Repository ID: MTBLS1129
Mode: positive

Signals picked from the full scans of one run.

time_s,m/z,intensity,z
250,641.723,2.8e4,-
250,556.912,6.8e4,-
250,770.481,6.0e4,-
250,771.472,6.0e4,-
250,556.061,5.7e4,-
250,639.559,5.5e4,-
250,547.341,5.5e4,-
250,644.736,5.4e4,2
250,646.391,5.4e4,3
250,642.078,5.3e4,-
250,549.922,5.3e4,-
250,556.207,5.3e4,-
250,550.630,5.1e4,-
250,770.281,5.1e4,-
250,779.286,5.0e4,-
250,763.664,4.7e4,-
250,553.772,4.7e4,-
250,771.077,4.2e4,-
250,647.378,4.2e4,-
250,550.335,4.1e4,-
250,958.594,4.0e4,-
250,771.675,3.7e4,-
250,958.341,3.7e4,-
250,649.401,3.5e4,-
250,959.833,3.3e4,-
250,636.719,3.2e4,-
250,959.585,3.2e4,-
250,649.879,3.2e4,-
250,560.623,3.0e4,-
250,647.720,3.0e4,-
250,543.338,2.7e4,-
250,564.473,2.5e4,-
251,652.905,7.2e4,3
251,569.352,6.8e4,-
251,562.779,6.5e4,-
251,562.494,6.4e4,-
251,771.272,6.2e4,-
251,563.206,6.0e4,-
251,563.061,5.9e4,-
251,780.076,5.4e4,1
251,650.234,5.3e4,1
251,780.275,5.1e4,-
251,560.056,5.0e4,-
251,779.088,4.8e4,-
251,555.927,4.5e4,-
251,557.481,4.4e4,-
251,561.787,4.2e4,-
251,654.726,4.1e4,-
251,649.583,4.1e4,-
251,770.680,4.1e4,-
251,557.057,4.1e4,-
251,780.477,4.0e4,-
251,559.777,4.0e4,-
251,561.935,3.9e4,-
251,560.774,3.4e4,-
251,969.597,3.3e4,-
251,969.350,3.0e4,-
251,779.486,2.9e4,-
251,788.295,2.7e4,-
251,559.622,2.6e4,-
251,648.723,2.6e4,-
251,970.840,2.5e4,-
251,660.238,7.7e4,3
251,568.933,7.2e4,-
251,575.785,6.5e4,-
251,654.062,6.4e4,-
251,653.403,6.2e4,3
251,569.491,5.8e4,-
251,668.080,5.6e4,-
251,569.635,5.5e4,-
251,563.770,5.2e4,-
251,652.083,5.1e4,3
251,559.919,5.0e4,-
251,575.500,4.9e4,-
251,656.738,4.8e4,2
251,659.913,4.7e4,-
251,667.579,4.7e4,3
251,788.093,4.7e4,-
251,789.085,4.7e4,-
251,562.633,4.5e4,-
251,568.083,4.5e4,-
251,563.625,4.4e4,-
251,787.893,4.4e4,-
251,557.618,4.2e4,-
251,570.063,4.1e4,-
251,575.924,4.1e4,-
251,567.934,4.1e4,-
251,572.784,4.0e4,-
251,562.929,4.0e4,-
251,657.570,3.9e4,-
251,563.916,3.9e4,-
251,661.571,3.9e4,-
251,664.245,3.9e4,-
251,568.494,3.5e4,-
251,561.642,3.4e4,-
251,664.092,3.3e4,-
251,567.781,3.2e4,-
251,665.073,3.2e4,-
251,655.735,3.1e4,-
251,665.242,3.1e4,2
251,797.493,3.0e4,-
251,569.917,3.0e4,-
251,666.757,2.9e4,-
251,570.202,2.9e4,-
251,980.601,2.9e4,-
251,788.684,2.4e4,-
251,790.076,2.3e4,-
251,980.853,2.2e4,-
251,575.639,7.3e4,-
251,667.091,6.8e4,-
251,666.922,5.6e4,3
251,668.740,5.5e4,-
251,674.257,5.3e4,3
251,581.790,4.9e4,-
251,582.075,4.5e4,-
251,574.784,4.4e4,-
251,578.784,4.3e4,-
251,571.933,4.2e4,-
251,572.637,4.1e4,-
251,582.632,4.1e4,-
251,575.216,3.9e4,-
251,806.691,3.9e4,-
251,571.783,3.8e4,-
251,582.212,3.6e4,-
251,576.483,3.6e4,-
251,796.699,3.5e4,-
251,576.632,3.5e4,-
251,562.208,3.2e4,-
251,796.901,3.2e4,-
251,789.881,3.0e4,-
251,797.096,2.9e4,-
251,576.208,2.9e4,-
251,574.366,2.9e4,-
251,678.917,2.9e4,-
251,674.097,2.7e4,3
251,798.091,2.7e4,-
251,992.604,2.4e4,-
251,671.748,2.4e4,2
251,578.485,2.3e4,-
251,991.606,2.2e4,-
251,579.331,2.1e4,-
251,670.387,2.0e4,-
251,585.485,2.0e4,-
252,581.927,6.1e4,-
252,587.509,6.0e4,-
252,587.799,6.0e4,-
252,675.085,5.8e4,-
252,581.360,5.6e4,-
252,682.425,5.6e4,3
252,581.218,5.6e4,-
252,683.252,5.3e4,1
252,575.069,5.1e4,-
252,588.218,4.9e4,-
252,580.655,4.6e4,-
252,675.746,4.4e4,3
252,581.505,4.2e4,-
252,586.799,4.0e4,-
252,797.893,4.0e4,-
252,581.087,3.8e4,-
252,674.917,3.7e4,3
252,587.946,3.7e4,-
252,676.246,3.6e4,2
252,587.369,3.6e4,-
252,588.077,3.5e4,-
252,581.645,3.3e4,-
252,805.703,3.2e4,-
252,580.943,3.2e4,-
252,578.634,3.0e4,-
252,576.347,3.0e4,-
252,591.492,2.8e4,-
252,580.513,2.7e4,-
252,590.796,2.7e4,-
252,806.297,2.5e4,-
252,805.907,2.5e4,-
252,579.485,2.5e4,-
252,683.582,2.1e4,-
252,593.949,6.0e4,-
252,594.647,5.1e4,-
252,594.510,5.0e4,-
252,689.758,4.9e4,2
252,588.363,4.5e4,-
252,689.923,4.5e4,2
252,586.945,4.5e4,-
252,681.601,4.4e4,2
252,681.767,4.0e4,3
252,689.107,3.8e4,-
252,593.097,3.6e4,-
252,593.659,3.5e4,-
252,594.085,3.5e4,-
252,588.642,3.4e4,-
252,588.791,3.4e4,-
252,593.248,3.3e4,-
252,589.070,3.3e4,-
252,690.103,3.2e4,-
252,587.094,3.2e4,-
252,588.928,3.0e4,-
252,597.798,3.0e4,-
252,688.931,2.7e4,3
252,814.506,2.6e4,-
252,591.646,2.6e4,-
